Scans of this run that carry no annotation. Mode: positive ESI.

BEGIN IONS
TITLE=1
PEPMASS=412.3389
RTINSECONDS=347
113.069 8
114.054 10
159.076 48
183.100 6
189.108 6
193.121 6
237.218 10
238.227 6
291.221 6
351.218 6
353.214 7
377.200 7
395.292 100
396.292 16
END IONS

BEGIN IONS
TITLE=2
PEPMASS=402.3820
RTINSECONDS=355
97.097 6
102.091 6
107.975 4
123.116 4
137.134 6
141.163 4
146.114 5
155.097 5
221.139 5
283.264 100
284.265 15
285.272 6
298.297 5
318.199 5
END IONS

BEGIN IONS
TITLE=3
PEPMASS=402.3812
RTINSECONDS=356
100.062 3
133.082 5
146.090 3
177.108 4
199.129 3
209.067 3
227.126 3
265.166 4
283.264 100
284.270 16
285.277 4
343.131 3
355.153 3
396.798 3
END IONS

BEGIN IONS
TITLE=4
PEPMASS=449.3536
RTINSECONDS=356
133.086 30
177.115 24
362.226 16
365.135 32
370.740 27
373.213 33
440.815 100
441.319 81
441.815 61
443.292 34
443.795 30
445.078 18
446.315 53
447.327 46
END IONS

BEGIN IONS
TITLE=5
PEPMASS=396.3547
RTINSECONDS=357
133.085 25
141.164 5
151.098 5
177.112 25
186.197 5
199.123 5
221.138 9
229.217 13
230.223 5
239.151 51
273.241 6
379.305 100
380.307 37
381.312 7
END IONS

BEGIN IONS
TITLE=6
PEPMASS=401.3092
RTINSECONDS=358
133.088 16
175.105 29
256.212 14
265.235 15
283.262 100
284.264 23
331.303 17
332.890 15
335.215 14
399.257 14
END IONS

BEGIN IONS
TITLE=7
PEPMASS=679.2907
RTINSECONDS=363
160.987 7
208.960 8
223.131 10
253.210 7
289.138 7
337.106 71
338.108 22
348.919 7
365.135 100
366.138 32
369.196 7
406.187 7
536.715 7
555.339 7
END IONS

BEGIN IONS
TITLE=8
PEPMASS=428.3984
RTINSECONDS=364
99.040 13
111.117 15
143.087 15
159.078 13
163.070 13
177.113 14
227.042 13
253.213 12
309.279 100
310.279 13
314.982 13
322.307 12
367.144 27
409.315 33
END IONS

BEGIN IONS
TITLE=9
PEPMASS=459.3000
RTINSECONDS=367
107.048 9
108.051 8
135.080 16
163.073 27
173.095 12
191.107 100
192.111 27
309.207 14
310.054 11
316.000 7
323.162 14
324.169 10
330.014 8
362.126 8
END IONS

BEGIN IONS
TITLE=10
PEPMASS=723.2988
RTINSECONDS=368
105.036 7
163.074 4
223.134 4
224.005 4
268.978 4
328.915 4
341.196 4
343.238 4
378.920 4
381.111 100
382.113 35
383.111 14
488.721 4
555.273 5
END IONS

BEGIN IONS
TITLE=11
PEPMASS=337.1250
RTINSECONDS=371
111.037 92
179.013 100
299.151 50
318.141 96
335.227 69
END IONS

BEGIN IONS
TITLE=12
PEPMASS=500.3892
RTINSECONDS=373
133.089 10
276.154 14
321.173 9
328.753 9
331.241 10
415.257 10
491.848 100
492.350 40
492.460 11
492.852 24
494.324 25
494.831 20
495.325 15
498.393 11
END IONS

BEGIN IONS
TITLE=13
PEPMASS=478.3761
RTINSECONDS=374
133.085 27
289.158 25
293.069 12
306.730 13
349.725 14
377.210 14
392.751 32
461.326 24
469.835 100
470.335 62
470.833 25
472.314 43
472.816 19
473.326 14
END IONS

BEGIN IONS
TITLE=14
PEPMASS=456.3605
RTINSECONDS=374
133.085 17
137.132 10
243.150 12
362.227 16
370.729 11
373.210 15
373.718 11
439.816 11
447.824 100
448.321 39
448.823 27
449.330 14
450.300 33
450.803 28
END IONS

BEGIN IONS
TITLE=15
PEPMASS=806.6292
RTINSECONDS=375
109.104 26
111.117 22
131.079 21
143.088 21
145.104 23
161.121 23
193.101 22
243.236 26
371.235 40
395.271 21
537.098 21
723.282 21
789.551 100
790.557 34
END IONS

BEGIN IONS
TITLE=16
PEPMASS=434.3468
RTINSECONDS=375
133.085 20
177.112 14
243.154 19
254.142 19
340.209 34
348.717 16
351.204 14
393.168 24
411.169 16
425.810 100
426.313 38
426.809 26
428.284 86
428.794 40
END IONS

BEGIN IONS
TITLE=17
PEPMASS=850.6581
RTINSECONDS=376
117.088 76
147.113 66
182.971 69
183.039 69
297.940 76
419.346 79
523.792 93
613.275 76
683.637 86
697.246 76
713.392 72
811.543 72
831.510 72
833.583 100
END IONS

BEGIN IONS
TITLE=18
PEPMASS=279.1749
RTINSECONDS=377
111.115 8
121.026 13
123.119 7
135.116 7
149.024 100
150.026 16
151.022 8
167.027 9
195.924 7
203.175 7
205.101 7
213.924 10
247.177 7
257.151 7
END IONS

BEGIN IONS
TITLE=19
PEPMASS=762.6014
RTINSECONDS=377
133.087 67
161.116 43
219.119 41
234.109 51
297.243 39
338.115 41
384.140 39
400.215 43
405.310 39
485.293 41
668.393 41
717.636 41
745.532 100
746.531 61
END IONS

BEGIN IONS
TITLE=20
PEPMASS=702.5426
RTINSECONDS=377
133.086 6
161.114 6
163.078 6
177.114 14
221.138 6
227.201 100
228.202 29
229.210 6
265.168 5
292.838 5
359.275 5
360.289 5
685.476 28
686.467 10
END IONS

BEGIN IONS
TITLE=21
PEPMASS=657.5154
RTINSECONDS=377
109.103 5
133.084 12
177.111 8
221.141 6
227.201 100
228.204 14
243.229 9
288.259 6
309.189 4
460.281 5
495.903 4
625.372 4
641.444 18
642.452 8
END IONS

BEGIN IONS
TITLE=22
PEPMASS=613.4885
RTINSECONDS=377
133.086 20
137.108 10
177.109 13
227.198 100
228.201 14
243.236 14
287.260 19
337.103 35
382.204 15
415.261 13
437.206 15
438.224 11
597.420 26
598.430 21
END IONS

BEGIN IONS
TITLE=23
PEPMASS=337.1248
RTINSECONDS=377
100.076 51
151.092 64
177.107 49
181.035 56
189.040 59
207.053 51
273.112 59
276.147 62
294.102 49
296.130 100
314.141 59
316.161 46
335.128 64
END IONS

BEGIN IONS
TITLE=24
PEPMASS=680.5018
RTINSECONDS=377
205.093 11
227.201 100
312.882 12
337.195 11
359.277 15
365.135 62
481.208 14
584.373 15
620.807 12
669.694 13
676.515 13
677.041 12
677.528 15
678.154 11
END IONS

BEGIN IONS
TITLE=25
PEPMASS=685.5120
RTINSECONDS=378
133.085 11
177.115 5
179.119 4
227.200 100
228.204 25
229.206 8
265.162 5
267.175 4
309.192 7
342.229 4
359.281 8
360.286 4
403.307 4
682.438 5
END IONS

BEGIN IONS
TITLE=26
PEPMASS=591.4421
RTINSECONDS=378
177.110 81
215.955 77
266.162 85
280.089 88
293.175 77
303.186 81
315.971 73
321.219 77
337.111 96
438.234 88
528.352 77
530.062 81
571.429 100
589.452 81
END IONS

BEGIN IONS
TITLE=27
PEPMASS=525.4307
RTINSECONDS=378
109.103 2
133.085 6
221.137 3
227.200 100
228.205 15
229.207 3
359.291 3
509.368 28
510.372 8
511.375 4
END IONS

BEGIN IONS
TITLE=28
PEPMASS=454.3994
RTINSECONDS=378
133.086 22
151.092 5
177.114 16
195.120 8
199.206 12
221.139 7
243.232 15
244.231 7
283.175 23
284.183 7
287.258 16
437.346 100
438.351 29
439.352 12
END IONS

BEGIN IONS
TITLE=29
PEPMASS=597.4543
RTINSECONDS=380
133.082 6
177.112 6
180.169 2
219.157 2
227.200 100
228.204 19
271.226 3
359.278 5
378.251 2
517.187 2
531.350 2
535.044 2
553.402 4
594.342 2
END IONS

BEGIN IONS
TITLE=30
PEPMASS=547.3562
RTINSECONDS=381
103.065 61
161.010 56
211.141 56
233.069 61
234.081 53
239.961 53
277.089 58
292.236 53
322.132 58
434.297 67
503.261 56
503.288 100
504.305 53
545.335 58
END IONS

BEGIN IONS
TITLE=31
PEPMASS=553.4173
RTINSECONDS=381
95.084 4
125.061 4
133.085 4
177.114 4
221.138 8
227.200 100
228.204 20
228.909 4
229.205 6
271.223 6
340.195 4
487.331 4
509.366 5
527.995 4
END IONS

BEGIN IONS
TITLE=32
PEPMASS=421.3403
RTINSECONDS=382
227.201 100
228.205 17
229.207 2
239.148 2
341.267 19
342.269 3
419.286 2
END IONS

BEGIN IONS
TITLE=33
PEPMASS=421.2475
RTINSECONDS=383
95.094 5
127.151 4
141.113 7
198.165 5
227.203 17
228.205 11
241.819 4
275.120 5
341.266 100
342.273 13
343.276 11
403.359 5
419.178 9
419.277 8
END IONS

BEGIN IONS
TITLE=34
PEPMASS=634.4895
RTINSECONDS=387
118.075 18
133.085 37
177.112 29
221.150 21
291.231 29
337.107 21
339.159 39
340.166 21
353.227 22
491.283 26
582.376 21
590.769 24
617.429 100
618.430 40
END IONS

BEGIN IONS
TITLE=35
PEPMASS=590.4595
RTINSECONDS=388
133.087 37
155.099 14
164.077 14
177.112 20
211.141 14
221.140 14
255.165 14
266.172 20
291.226 44
298.169 16
309.190 19
317.251 17
573.397 100
574.404 15
END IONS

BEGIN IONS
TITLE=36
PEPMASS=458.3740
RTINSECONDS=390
117.071 9
133.084 21
177.109 14
191.109 9
271.164 11
291.230 14
315.179 100
316.182 21
333.145 8
357.374 8
371.212 8
434.081 9
441.320 70
442.324 26
END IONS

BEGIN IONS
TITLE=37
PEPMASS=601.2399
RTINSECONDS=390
105.035 68
106.032 71
147.082 63
199.126 60
227.199 95
233.074 100
254.142 55
283.267 76
371.285 58
441.265 58
466.163 55
502.811 63
505.294 60
594.416 60
END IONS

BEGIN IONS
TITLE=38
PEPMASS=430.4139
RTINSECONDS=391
133.091 14
143.069 14
166.049 14
178.933 13
208.877 13
260.144 16
284.086 14
311.297 100
312.296 19
339.198 13
366.310 14
399.249 13
428.269 15
428.377 23
END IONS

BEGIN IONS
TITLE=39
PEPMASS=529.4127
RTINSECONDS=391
169.076 11
177.127 13
203.073 12
318.205 12
333.190 13
428.261 12
437.271 15
467.796 12
520.869 100
521.368 50
522.396 12
523.347 32
526.437 19
527.429 26
END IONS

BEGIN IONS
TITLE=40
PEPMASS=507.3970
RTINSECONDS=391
221.140 16
303.705 11
333.209 11
407.334 28
429.319 100
430.321 26
485.822 11
491.344 12
498.854 49
499.352 33
499.855 39
501.332 21
501.834 15
505.862 12
END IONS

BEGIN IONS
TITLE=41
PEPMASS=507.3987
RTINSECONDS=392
133.085 9
406.244 8
407.333 10
414.760 10
417.237 7
424.362 25
425.362 9
429.319 100
430.318 29
498.858 53
499.359 24
499.856 13
501.335 38
501.838 19
END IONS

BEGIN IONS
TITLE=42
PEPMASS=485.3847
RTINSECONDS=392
133.088 24
177.109 10
205.138 9
241.130 9
392.751 22
393.255 16
407.336 25
408.339 17
466.392 10
476.843 100
477.340 74
479.317 33
479.822 19
483.850 11
END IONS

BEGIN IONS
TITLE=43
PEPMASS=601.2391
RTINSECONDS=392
79.068 72
133.087 100
142.938 56
149.061 54
195.093 59
207.059 62
228.200 85
260.885 56
289.240 74
415.260 62
531.294 59
569.109 59
596.392 56
598.419 80
END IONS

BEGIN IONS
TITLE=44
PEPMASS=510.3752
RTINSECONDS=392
133.086 8
221.139 5
254.150 5
414.760 6
429.319 100
430.323 45
467.794 4
498.849 8
499.364 10
501.330 12
502.345 5
507.366 11
507.873 13
508.375 16
END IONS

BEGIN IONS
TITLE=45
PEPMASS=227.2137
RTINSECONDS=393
95.085 23
107.085 18
109.101 49
111.117 16
115.073 18
121.100 31
125.096 21
135.117 63
139.112 34
149.134 17
153.129 27
163.940 26
191.179 100
209.188 71
END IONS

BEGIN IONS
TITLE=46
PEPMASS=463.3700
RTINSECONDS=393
102.067 9
133.084 21
221.138 10
222.938 7
276.160 11
295.698 7
370.741 8
373.207 7
454.829 100
455.329 31
455.830 20
457.308 24
457.805 18
461.840 11
END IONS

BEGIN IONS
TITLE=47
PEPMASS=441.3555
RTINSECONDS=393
133.083 8
177.114 7
210.117 7
276.150 8
287.170 7
301.268 8
340.213 13
348.719 10
375.216 7
432.815 100
433.315 38
433.822 11
435.295 36
435.800 12
END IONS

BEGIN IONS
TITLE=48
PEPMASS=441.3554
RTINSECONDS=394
133.086 9
177.107 9
265.168 17
340.209 23
351.704 18
422.355 11
424.317 15
432.816 100
433.316 72
433.817 28
434.322 15
435.293 54
435.798 34
436.293 11
END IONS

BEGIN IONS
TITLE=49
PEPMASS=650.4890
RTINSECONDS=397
133.085 56
197.109 56
204.007 49
215.953 56
254.147 51
283.272 51
285.008 51
337.099 64
352.311 47
546.274 62
583.293 58
646.508 100
647.509 64
648.640 51
END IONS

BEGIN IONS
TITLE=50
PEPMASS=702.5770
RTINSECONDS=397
93.061 70
144.081 64
177.112 73
241.226 55
271.277 55
315.296 48
316.289 77
379.207 50
447.295 48
535.919 57
638.266 52
685.514 100
686.508 89
687.512 64
END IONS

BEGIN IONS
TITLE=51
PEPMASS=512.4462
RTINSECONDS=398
133.084 24
177.113 36
213.221 11
257.245 10
301.275 25
327.200 55
328.203 14
329.204 13
406.250 13
415.760 13
495.393 100
496.396 36
497.392 11
505.863 20
END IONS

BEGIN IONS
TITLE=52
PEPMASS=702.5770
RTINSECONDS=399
133.088 40
133.981 46
166.090 37
241.099 39
290.214 37
398.241 42
503.314 37
511.300 40
605.420 100
606.428 75
607.421 63
629.192 39
685.508 81
698.066 40
END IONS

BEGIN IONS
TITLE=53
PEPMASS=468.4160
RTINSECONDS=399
133.087 16
169.194 5
177.112 12
221.138 11
257.247 14
283.177 26
284.178 8
301.271 6
362.229 8
363.312 6
451.363 100
452.367 29
453.362 5
461.839 7
END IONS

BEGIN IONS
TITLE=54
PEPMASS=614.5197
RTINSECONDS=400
108.090 20
133.080 18
155.094 20
155.124 16
177.114 16
217.909 16
289.230 17
366.231 17
415.248 18
460.293 18
509.131 18
551.981 17
597.460 100
598.468 47
END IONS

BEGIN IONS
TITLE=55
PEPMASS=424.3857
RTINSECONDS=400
133.088 36
134.089 14
151.092 9
177.111 31
239.149 48
240.152 14
241.154 9
257.246 11
258.250 13
314.217 9
360.240 9
375.165 19
407.336 100
408.339 34
END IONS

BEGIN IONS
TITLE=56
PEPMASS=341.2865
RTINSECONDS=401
97.099 34
105.035 66
113.059 30
146.097 46
160.985 27
163.075 100
164.077 58
238.900 31
298.218 30
END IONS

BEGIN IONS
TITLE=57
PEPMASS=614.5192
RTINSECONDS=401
102.888 17
177.111 51
205.144 20
247.028 18
297.244 23
309.194 18
321.241 18
333.300 18
383.696 21
572.097 23
597.456 100
598.461 52
599.450 19
612.483 20
END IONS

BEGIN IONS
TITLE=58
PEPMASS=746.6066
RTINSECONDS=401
133.081 24
177.111 30
413.816 24
438.167 19
447.354 21
465.387 20
504.328 20
510.239 23
607.391 20
649.447 100
650.452 61
708.653 20
729.535 55
731.517 24
END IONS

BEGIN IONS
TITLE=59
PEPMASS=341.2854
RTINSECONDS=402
105.033 19
118.084 19
160.990 21
163.076 100
228.061 20
258.249 17
273.191 22
275.275 17
END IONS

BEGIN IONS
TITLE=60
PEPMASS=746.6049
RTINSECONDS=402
138.095 37
177.111 26
265.169 28
327.215 25
365.147 25
547.326 36
599.703 28
649.449 73
650.451 35
701.352 28
715.364 26
729.539 67
730.543 100
742.784 34
END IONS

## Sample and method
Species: Homo sapiens
Acquired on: maXis
Preparation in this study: Skin swab extracts analysed by LC-MS/MS on a Bruker maXis qTOF; reference samples (standards, microbial cultures) run in the same way.
This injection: material: skin swab
Title: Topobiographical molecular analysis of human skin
